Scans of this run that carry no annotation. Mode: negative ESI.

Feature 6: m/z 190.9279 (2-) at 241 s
Strong (>25%): 102.948	146.938
Weak (<25%): 58.958	87.924

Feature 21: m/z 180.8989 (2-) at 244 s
Strong (>25%): 83.024	92.919	136.909
Weak (<25%): 92.992	112.921	136.983

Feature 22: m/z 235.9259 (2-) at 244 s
Strong (>25%): 87.924	102.948	103.919	146.938
Weak (<25%): 69.799	88.932	90.948	101.939	104.927	105.934	106.942	125.382	145.930	147.913	164.930	190.927	215.813

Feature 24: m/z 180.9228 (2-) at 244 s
Strong (>25%): 83.024	92.919	136.909	180.923
Weak (<25%): 92.993	112.921	136.983

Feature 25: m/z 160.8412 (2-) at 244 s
Strong (>25%): 160.841
Weak (<25%): 59.013	65.013	65.997	73.028	88.990	91.029	98.024	104.233	104.985	106.039	116.985	119.024	121.027	132.980	134.035	144.816	159.135

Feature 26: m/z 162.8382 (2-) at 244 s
Strong (>25%): 162.838
Weak (<25%): 51.440	51.443	56.942	59.013	65.013	65.997	66.008	66.246	73.161	74.953	82.040	83.024	91.018	92.024	97.039	106.040	108.055	109.040	117.662	118.942	118.992	119.049	120.055	121.040	121.051	122.034	135.056	136.050	146.036	183.556

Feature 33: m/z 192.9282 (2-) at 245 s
Strong (>25%): 90.932	102.932	102.948	146.922
Weak (<25%): 89.924	104.945	104.953	105.919	130.939	134.035	146.936	148.942	164.895

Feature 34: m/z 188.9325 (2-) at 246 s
Strong (>25%): 100.952	144.942
Weak (<25%): 56.963	85.929	144.922	144.958	162.066

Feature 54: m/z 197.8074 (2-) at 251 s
Strong (>25%): 160.841	162.838	197.807
Weak (<25%): 61.987	103.919	108.935	122.893	123.901	141.911	153.895

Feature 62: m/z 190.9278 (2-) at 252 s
Strong (>25%): 102.948	146.938
Weak (<25%): 58.958	87.924

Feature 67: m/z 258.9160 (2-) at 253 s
Strong (>25%): 102.948	146.938
Weak (<25%): 92.209	104.225	190.928

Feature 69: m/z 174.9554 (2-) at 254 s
Strong (>25%): 146.960
Weak (<25%): 116.928	118.965	148.051	174.955

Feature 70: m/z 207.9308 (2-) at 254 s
Strong (>25%): 87.924	103.919
Weak (<25%): 61.987	68.013	88.932	91.029	104.927	105.935	106.040	106.942	118.943	123.946	159.858	179.935

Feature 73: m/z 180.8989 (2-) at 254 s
Strong (>25%): 83.024	92.919	136.909
Weak (<25%): 112.921	112.985	136.982	152.916

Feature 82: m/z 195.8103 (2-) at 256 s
Strong (>25%): 160.841	195.810

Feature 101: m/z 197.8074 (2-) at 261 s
Strong (>25%): 160.841	162.838	197.807
Weak (<25%): 103.919	108.935	123.901	171.067

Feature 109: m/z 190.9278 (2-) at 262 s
Strong (>25%): 102.948	146.938
Weak (<25%): 58.958	87.924

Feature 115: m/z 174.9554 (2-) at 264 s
Strong (>25%): 146.960
Weak (<25%): 118.965	134.035	148.051	174.955

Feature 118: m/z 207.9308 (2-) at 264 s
Strong (>25%): 87.924	103.919
Weak (<25%): 53.750	55.554	61.987	68.013	76.425	88.932	92.971	96.959	103.009	104.927	105.935	106.040	117.664	118.943	123.945	124.051	145.929	172.133	179.935	181.051

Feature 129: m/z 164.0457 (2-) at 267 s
Strong (>25%): 65.013	65.997	82.040	91.029	95.024	96.959	109.040	120.055	121.040	122.035	136.039	136.931	137.034	164.046
Weak (<25%): 66.008	67.029	68.013	70.286	79.901	81.044	82.029	83.024	83.043	90.426	94.028	96.008	96.968	106.040	107.024	119.023	121.050	123.019	124.026	136.050	146.034	175.224

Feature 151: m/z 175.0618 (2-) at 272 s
Strong (>25%): 121.039	134.035	148.050	175.062
Weak (<25%): 61.880	65.013	65.997	69.130	82.040	91.029	92.024	99.487	104.239	105.045	106.040	107.024	108.928	118.040	132.055	133.039	133.050	145.051	146.960	157.050

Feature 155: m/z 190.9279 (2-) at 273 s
Strong (>25%): 102.948	146.938
Weak (<25%): 58.958	87.924

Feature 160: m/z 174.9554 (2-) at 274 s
Strong (>25%): 146.960
Weak (<25%): 65.013	118.965	121.040	134.035	148.051	174.955

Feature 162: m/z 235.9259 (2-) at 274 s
Strong (>25%): 87.924	102.947	103.919	146.938
Weak (<25%): 51.116	52.139	52.307	54.781	58.958	66.009	66.065	83.024	87.563	88.932	90.947	96.959	97.864	98.711	101.940	104.927	106.040	106.942	116.933	120.615	123.945	145.930	153.691	164.930	190.928	191.987	233.055	243.669

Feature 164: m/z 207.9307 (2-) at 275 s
Strong (>25%): 87.924	103.919
Weak (<25%): 56.317	65.656	66.466	68.013	74.986	83.024	86.065	88.425	88.932	91.609	95.658	96.959	104.927	105.934	106.040	118.942	179.935

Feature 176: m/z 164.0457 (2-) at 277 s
Strong (>25%): 65.013	65.997	82.040	91.029	95.024	96.959	107.024	109.039	119.024	120.056	121.039	121.050	122.035	134.035	136.932	137.035	164.045
Weak (<25%): 67.029	68.013	80.013	81.045	82.029	83.024	93.008	94.028	94.040	96.008	96.968	105.045	106.040	122.025	122.054	123.019	136.039	136.050	146.035

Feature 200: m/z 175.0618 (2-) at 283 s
Strong (>25%): 65.013	121.040	134.035	148.051	175.062
Weak (<25%): 61.582	65.396	65.997	67.202	68.013	81.045	91.029	92.024	93.392	95.024	98.224	105.045	106.040	107.024	118.040	122.388	132.056	133.040	133.051	145.051	146.960	157.052

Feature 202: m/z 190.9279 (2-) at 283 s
Strong (>25%): 102.948	146.938
Weak (<25%): 58.958	87.924	111.008	164.045

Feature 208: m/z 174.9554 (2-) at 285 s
Strong (>25%): 146.960
Weak (<25%): 118.965	133.040	134.035	148.051	174.955

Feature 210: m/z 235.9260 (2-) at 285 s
Strong (>25%): 87.924	102.947	103.919	146.938
Weak (<25%): 53.037	55.077	83.024	88.932	106.040	106.943	116.933	122.035	124.051	144.363	145.930	164.930	180.258	190.928	220.838

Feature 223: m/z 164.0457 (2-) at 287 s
Strong (>25%): 65.013	65.997	82.040	91.029	96.959	109.039	119.024	120.055	121.040	121.051	137.034	164.045
Weak (<25%): 67.029	68.013	81.045	82.028	83.024	93.045	94.040	95.024	96.008	96.968	106.039	107.024	110.024	122.035	122.054	123.019	123.055	132.256	134.035	136.039	136.050	136.931	137.055	137.138

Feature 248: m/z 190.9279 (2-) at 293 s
Strong (>25%): 102.948	146.938
Weak (<25%): 58.958	87.924	111.008	121.051	164.046

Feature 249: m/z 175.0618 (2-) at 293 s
Strong (>25%): 65.013	121.040	134.035	148.050	175.062
Weak (<25%): 65.997	66.009	67.029	68.013	71.663	78.310	81.045	91.029	92.024	105.045	106.040	107.024	118.040	132.056	133.040	133.051	145.051	146.960	157.052

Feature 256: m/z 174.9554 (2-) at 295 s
Strong (>25%): 146.960
Weak (<25%): 65.013	106.040	118.965	121.040	133.040	134.035	148.051	174.955

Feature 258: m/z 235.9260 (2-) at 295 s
Strong (>25%): 87.924	102.948	103.919	146.938
Weak (<25%): 59.450	82.040	82.609	83.024	88.932	89.145	90.947	101.940	104.927	106.040	106.943	116.934	117.653	117.672	119.714	130.748	139.608	145.930	153.693	164.930	190.928

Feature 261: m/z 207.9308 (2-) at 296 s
Strong (>25%): 87.924	103.919
Weak (<25%): 51.522	60.107	82.028	82.040	83.024	96.959	97.040	98.023	104.927	105.045	106.040	109.040	113.295	113.646	113.877	118.942	121.039	123.945	137.837	145.930	151.050	157.684	179.936	181.051

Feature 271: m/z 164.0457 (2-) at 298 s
Strong (>25%): 65.013	65.997	68.013	82.040	83.024	91.029	95.024	96.959	107.024	109.039	119.024	120.055	121.039	121.050	122.034	137.035	164.045
Weak (<25%): 66.009	67.029	79.029	81.045	92.024	93.008	93.044	94.029	94.040	96.007	106.040	110.024	122.055	123.019	134.035	136.039	136.050	136.931	146.034

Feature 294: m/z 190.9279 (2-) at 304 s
Strong (>25%): 102.948
Weak (<25%): 58.958	87.924	111.008	121.051	146.938	164.046

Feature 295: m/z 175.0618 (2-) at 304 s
Strong (>25%): 65.013	121.040	132.056	133.039	134.035	148.051	175.062
Weak (<25%): 54.384	55.015	65.997	67.029	68.013	73.074	79.029	81.044	82.040	91.029	92.024	93.008	95.024	105.044	106.040	107.024	117.669	118.040	120.056	122.035	130.040	133.051	145.051	146.961	157.051

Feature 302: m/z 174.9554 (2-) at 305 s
Strong (>25%): 146.960
Weak (<25%): 65.013	118.965	121.040	133.039	134.035	148.051	174.955

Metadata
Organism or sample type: Homo sapiens
MS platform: Thermo Q Exactive HF hybrid Orbitrap
Method: reversed phase C18, negative mode, targeted PRM, derivatized SCFA
Clinical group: no peanut allergy
Time: infancy
Material: stool
Sample: treatment: control_infant; chromatography: Reversed phase; Acquity BEH C18 (150 x 2mm, 1.7um)
Study: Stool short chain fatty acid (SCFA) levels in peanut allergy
